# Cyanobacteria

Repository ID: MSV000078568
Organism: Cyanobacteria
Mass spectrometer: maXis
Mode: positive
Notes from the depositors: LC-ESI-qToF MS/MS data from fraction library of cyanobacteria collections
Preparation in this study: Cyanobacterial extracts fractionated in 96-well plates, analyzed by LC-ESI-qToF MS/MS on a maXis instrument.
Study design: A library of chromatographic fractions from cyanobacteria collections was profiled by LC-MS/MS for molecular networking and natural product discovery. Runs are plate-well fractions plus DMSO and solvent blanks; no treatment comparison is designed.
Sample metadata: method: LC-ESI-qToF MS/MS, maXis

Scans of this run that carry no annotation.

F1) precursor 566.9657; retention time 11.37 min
136.1117;11.3
158.9611;39.4
192.0333;13.5
210.1227;12.5
215.0990;11.8
226.9518;100.0
255.2861;18.8
294.9388;22.3
362.9257;51.9
364.0773;11.5
364.9246;14.8
430.9141;40.4
431.9153;20.1
500.3149;12.8
508.4803;12.8
509.2570;13.3
522.5455;13.3
562.8621;11.8
564.3763;13.8
565.2880;15.5
565.3250;22.1
565.3619;23.1

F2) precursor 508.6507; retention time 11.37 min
158.9645;7.5
172.1137;6.2
256.2919;6.2
269.3112;8.0
274.9873;6.6
310.3360;6.3
354.8863;7.4
371.1569;6.3
372.1563;6.9
417.2443;8.4
421.2333;6.6
441.3002;13.8
442.2973;18.3
443.9001;7.1
454.1724;6.9
464.2413;6.6
469.3279;100.0
470.3357;14.7
487.8149;7.1
505.5378;7.1
506.4586;7.4
506.5266;11.1

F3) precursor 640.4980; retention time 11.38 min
122.0977;48.4
132.9885;50.0
158.9735;48.4
216.9182;36.5
226.9521;83.3
245.1163;36.5
267.9609;34.9
283.2637;95.2
284.2613;45.2
294.9420;34.9
365.8908;40.5
373.2320;34.9
391.1934;34.9
401.9605;35.7
403.9659;35.7
569.3123;100.0
569.3630;37.3
570.3068;43.6
591.8801;43.6
597.2880;36.5
611.9210;36.5
637.5557;51.6

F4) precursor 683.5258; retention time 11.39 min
158.9629;72.0
226.9510;100.0
265.9613;32.9
294.8737;31.5
301.1812;38.5
303.7145;36.4
401.2109;31.5
495.5592;31.5
522.5958;30.1
523.2401;30.1
548.4193;35.0
613.3361;92.3
617.3877;31.5
621.3745;37.8
635.3820;30.1
646.9260;30.8
664.4470;32.2
664.4840;44.1
681.3798;30.8
681.4419;56.6
681.4813;39.9
681.5790;53.2

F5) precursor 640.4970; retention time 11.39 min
108.0801;38.5
119.0820;45.1
156.9901;40.1
184.8897;41.0
226.9512;40.1
235.0646;39.3
265.9581;51.6
283.2768;38.5
285.2655;37.7
296.3347;37.7
313.1857;42.6
319.1373;40.1
391.1856;39.3
401.9447;39.3
502.9180;38.5
553.3048;40.1
569.3121;100.0
571.8731;42.6
573.4641;40.1
573.8402;42.6
577.9424;43.4
637.3865;38.5

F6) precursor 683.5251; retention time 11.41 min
158.9624;73.8
160.0899;32.0
184.8819;32.0
211.1600;39.3
226.9509;99.1
243.1702;41.8
267.9651;33.6
269.3085;39.3
271.0880;36.1
280.2732;39.3
365.1762;35.2
430.9216;100.0
432.0237;49.2
545.1210;32.8
599.3411;43.4
601.2816;38.5
613.3385;41.0
650.4497;36.9
664.4715;35.2
669.5803;36.1
681.4127;45.9
681.5661;45.9

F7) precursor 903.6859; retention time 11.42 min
167.0607;8.8
226.9512;100.0
265.9629;22.7
270.9700;12.9
271.9821;9.2
292.9739;15.5
294.9471;9.2
337.8004;8.8
362.9247;9.9
364.8987;12.0
366.8971;8.8
430.9124;10.5
455.3112;17.8
469.3336;17.4
470.3328;9.4
498.9038;15.9
565.8936;9.2
566.8904;9.9
634.8709;12.2
702.8609;16.3
770.8371;12.2
838.8408;20.6

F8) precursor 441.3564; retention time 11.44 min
111.0443;8.0
226.9501;14.6
231.0821;7.1
275.1033;8.0
284.8022;6.9
330.8542;6.2
348.1710;9.0
371.1689;13.0
371.9843;8.7
375.1999;7.3
437.3842;7.1
438.2359;16.1
438.5036;100.0
439.0464;6.9
439.2396;9.0
439.3383;7.1
439.5055;86.6

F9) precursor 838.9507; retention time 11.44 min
123.1071;6.7
129.9881;7.0
142.9379;7.2
158.9634;29.4
226.9507;100.0
265.9639;9.9
362.9244;27.8
364.9290;7.3
399.8574;6.7
430.9142;18.8
470.9264;6.7
494.5593;11.2
498.8975;10.2
539.9804;7.3
566.8888;25.4
586.9387;7.6
620.4383;6.7
634.8857;17.8
702.8665;24.1
770.6342;7.2
770.8484;6.6
771.4828;13.6

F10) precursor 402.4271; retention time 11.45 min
105.0717;33.3
108.0802;25.9
129.9881;28.1
132.9842;31.9
133.0760;37.8
149.0302;37.8
150.0904;100.0
160.1352;26.7
197.9805;37.0
213.0699;30.4
215.0501;31.1
226.9503;34.8
232.1269;37.0
265.9651;59.2
268.9624;37.0
283.2601;31.1
291.8815;31.9
334.9717;28.1
399.2090;28.9
400.2211;44.4
400.2732;19.3

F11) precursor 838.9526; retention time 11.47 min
122.1241;7.1
158.9659;20.3
160.9671;6.3
226.9518;100.0
265.9711;8.9
266.9706;6.0
294.9344;13.1
311.2975;6.3
362.9279;7.5
364.9628;7.8
385.1713;6.0
393.3101;6.7
430.9109;24.2
438.5035;6.0
498.9068;9.5
566.8913;40.6
634.8816;8.5
685.9295;6.7
702.8640;28.8
719.9529;6.0
770.8519;12.3
771.4962;7.8

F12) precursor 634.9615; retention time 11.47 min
129.9925;13.7
158.9611;47.5
197.9774;13.2
226.9500;100.0
261.1269;12.0
294.9366;19.0
326.3087;14.5
362.9257;36.7
364.9295;13.7
404.9146;13.5
427.2960;12.7
430.9141;80.5
431.9116;13.7
498.9027;24.3
566.9158;12.2
569.3203;13.2
578.3446;13.0
586.4897;18.5
618.4316;17.7
631.3005;12.5
631.4872;14.2
633.3855;15.7

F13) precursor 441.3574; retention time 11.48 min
133.0872;7.9
135.0019;7.3
158.9610;7.0
226.9511;7.1
242.2769;6.4
243.0395;7.9
262.1036;6.2
270.3148;9.6
286.3083;8.7
299.1401;6.4
305.9659;6.8
310.6622;6.6
399.2561;9.1
400.2269;8.4
438.2378;12.3
438.5026;99.8
439.2338;10.2
439.3152;8.4
439.5090;100.0
441.3549;12.5

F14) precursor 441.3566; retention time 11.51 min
149.0201;9.0
170.0911;9.5
186.2260;7.0
207.8758;7.0
214.2505;7.5
242.2923;9.9
253.7305;6.4
273.1621;8.2
285.8134;6.6
320.1333;8.8
337.1453;7.1
355.1974;8.2
372.9898;6.4
373.2819;8.2
401.2747;7.5
435.7327;6.6
438.2358;15.6
438.4508;6.6
438.5039;100.0
438.7162;7.3
439.2428;13.2
439.5060;83.0

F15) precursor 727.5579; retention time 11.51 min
184.8923;25.0
189.0939;24.5
197.9729;25.5
226.9481;37.7
253.8795;25.0
274.1365;23.0
287.1472;24.5
362.9352;22.1
419.9518;21.1
456.8318;29.4
461.2738;25.5
509.2793;22.1
526.2914;24.5
529.0433;21.6
564.0287;25.5
573.3871;23.0
614.4044;25.0
685.4396;100.0
686.4336;30.9
691.4437;25.5
725.4483;41.2
726.0577;23.0

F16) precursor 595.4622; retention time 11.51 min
155.0685;18.1
158.9622;22.3
184.8880;20.7
192.9942;14.6
226.2488;13.7
226.9524;100.0
248.1978;13.7
281.2830;15.6
282.3119;13.1
285.3224;15.6
294.9420;13.1
296.3346;13.1
359.1954;14.3
362.9215;16.2
363.9291;15.0
390.1863;14.0
456.9543;18.1
509.2649;20.7
525.2886;59.5
526.2914;21.7
526.4832;14.3
551.3596;14.6

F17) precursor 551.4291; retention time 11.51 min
122.0958;48.6
125.1199;40.4
128.1520;40.4
136.0838;51.4
136.1093;45.0
170.0911;43.2
200.0632;54.2
226.9537;94.5
242.9308;43.2
282.2784;45.0
296.3003;41.3
312.8898;41.3
325.1950;41.3
376.7928;48.6
379.9204;45.9
387.2241;45.0
409.2144;45.9
418.8107;49.6
481.2632;100.0
508.5457;47.7
509.5533;71.6
534.5410;67.0

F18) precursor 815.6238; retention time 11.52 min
150.1238;37.9
158.9655;69.8
203.1232;34.5
226.9503;100.0
252.9639;37.9
265.9612;41.4
362.9268;50.0
367.1174;34.5
378.8932;35.3
390.8549;34.5
430.9088;61.2
479.9659;38.8
491.3064;40.5
495.5703;38.8
536.5720;37.9
570.8691;49.1
621.3643;35.3
631.3950;50.9
683.4431;39.6
719.7814;36.2
749.5212;57.7
812.7423;45.7

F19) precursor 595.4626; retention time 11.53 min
117.0451;42.0
158.9630;68.9
160.8029;42.0
171.0632;37.8
213.0289;34.5
216.9300;37.8
226.9536;100.0
268.9652;37.0
282.3125;45.4
283.3227;34.5
294.9440;37.8
362.9305;63.0
375.1992;37.0
508.2875;48.7
520.5778;34.5
525.2885;63.0
526.2976;34.5
527.2782;40.3
550.6398;35.3
553.4706;41.2
593.3211;37.0
593.8813;50.4

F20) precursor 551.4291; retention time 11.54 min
226.9506;30.9
250.2494;24.9
264.2634;25.5
265.9678;26.7
269.3047;25.5
282.3053;26.1
289.2318;32.7
298.3434;27.3
354.3201;26.1
430.9069;24.9
443.2924;26.1
464.5134;38.8
469.9349;29.1
481.2630;100.0
485.7820;24.9
503.2421;32.7
508.5403;31.5
509.5511;43.0
517.4858;27.9
534.5212;45.5
549.3567;25.5
549.6223;31.5

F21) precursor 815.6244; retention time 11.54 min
90.9801;57.8
136.0862;53.0
136.1117;53.0
158.9635;97.6
205.0422;53.0
226.9499;79.5
265.9580;55.4
342.7702;57.8
362.9202;100.0
380.0718;54.2
390.9691;61.5
427.8801;55.4
430.9243;56.6
438.2538;59.1
455.2953;53.0
498.9272;61.5
535.2914;63.8
736.5303;57.8
787.3398;59.1
811.5564;60.2
812.3738;54.2
813.5276;68.7

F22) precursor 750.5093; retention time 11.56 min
150.1335;10.5
158.9621;13.6
203.0777;11.2
270.9771;13.4
362.9283;19.6
430.9082;17.2
474.9500;16.5
494.5669;11.2
566.8879;11.8
683.4285;10.5
684.4397;10.9
685.3971;9.9
693.3415;17.8
695.3351;19.0
709.3804;100.0
710.3848;85.4
711.3739;74.4
712.3802;38.4
746.8491;34.5
747.8531;39.9
748.5549;14.0
748.8482;19.0

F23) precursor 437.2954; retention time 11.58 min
129.9854;33.6
161.0198;39.2
184.8889;62.4
226.9556;32.0
250.9893;32.8
252.8845;36.8
270.8905;40.8
301.2290;42.4
316.7027;29.6
320.8620;39.2
330.0790;41.6
351.1655;36.0
371.1627;30.4
382.4299;40.8
391.2007;35.2
417.3454;32.0
419.1850;31.2
434.1883;36.0
434.2827;100.0
435.0886;40.8
435.2254;92.8
435.3033;41.6

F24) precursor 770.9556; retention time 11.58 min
108.0799;6.8
128.9890;8.9
158.9632;23.7
226.9503;100.0
227.9524;6.6
252.8814;6.4
265.9586;7.7
294.9418;10.8
362.9240;10.0
363.9349;8.4
364.9279;13.3
430.9113;18.7
431.9124;9.8
498.8983;38.2
554.9951;6.4
566.8828;15.7
594.5111;6.4
634.8753;20.1
702.8666;14.2
702.9504;6.6
703.8683;9.6
767.5638;7.1

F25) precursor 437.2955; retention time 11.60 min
140.0778;46.0
184.8866;100.0
231.0908;29.0
242.2893;35.5
253.1223;42.7
320.8662;46.8
369.0992;35.5
371.1677;52.4
372.1718;30.6
375.1915;37.1
375.7198;37.9
382.9599;39.5
388.8433;55.6
397.3101;32.3
399.2640;33.1
404.2500;42.7
434.2973;92.7
434.3714;37.9
435.2184;47.6
435.2700;63.7

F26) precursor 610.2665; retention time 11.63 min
149.0463;21.0
221.0817;30.6
222.0806;14.8
223.0842;18.3
226.9529;23.7
239.0974;29.1
266.9985;16.4
270.9826;15.4
281.0495;23.9
282.0451;14.6
282.3141;27.0
283.0589;14.3
285.0107;27.0
299.0671;30.8
355.0711;100.0
356.0699;43.9
357.0665;42.2
418.9895;11.9
521.5903;16.2
577.1254;13.7
589.0126;13.3
608.6697;26.4

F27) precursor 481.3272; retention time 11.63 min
107.9704;42.7
155.1479;38.5
158.9686;45.3
221.1445;48.7
242.2490;42.7
277.9222;38.5
305.1797;35.9
330.7740;34.2
343.7805;34.2
397.4608;37.6
411.7384;34.2
414.2903;36.8
415.2428;50.4
438.0455;35.0
441.2956;100.0
442.3087;43.6
445.3058;41.9
464.4764;41.0
475.0479;40.2
478.2803;38.5
478.3239;42.7
479.1903;44.5

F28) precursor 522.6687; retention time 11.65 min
108.0821;19.2
111.0399;22.9
173.0758;23.2
242.0012;23.2
268.3040;22.4
270.3205;100.0
271.3216;30.6
276.1534;18.8
282.3253;22.4
298.3248;18.4
316.6677;20.4
320.8655;42.4
429.3302;18.8
441.3252;39.6
455.3152;42.4
483.3383;34.3
485.7995;22.9
503.3117;27.3
505.5587;21.2
520.3098;18.8
520.5777;26.1
520.8231;18.8

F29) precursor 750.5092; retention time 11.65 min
693.3459;5.4
709.3809;100.0
710.3842;38.4
711.3790;40.8
712.3809;18.1
713.3809;7.0
746.8474;3.7
747.8528;4.4

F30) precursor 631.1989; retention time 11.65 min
47.0626;10.7
122.0955;24.8
158.9628;31.9
173.0732;9.3
197.9745;9.5
226.9503;56.5
227.0098;14.4
257.0953;10.2
352.8535;10.7
362.9248;100.0
401.9309;12.7
420.1965;9.5
430.9126;46.5
431.9373;11.6
465.1671;10.4
469.2879;9.7
495.8656;10.2
498.9004;15.5
544.3443;9.7
566.5175;9.7
628.3743;10.2
629.3536;15.5
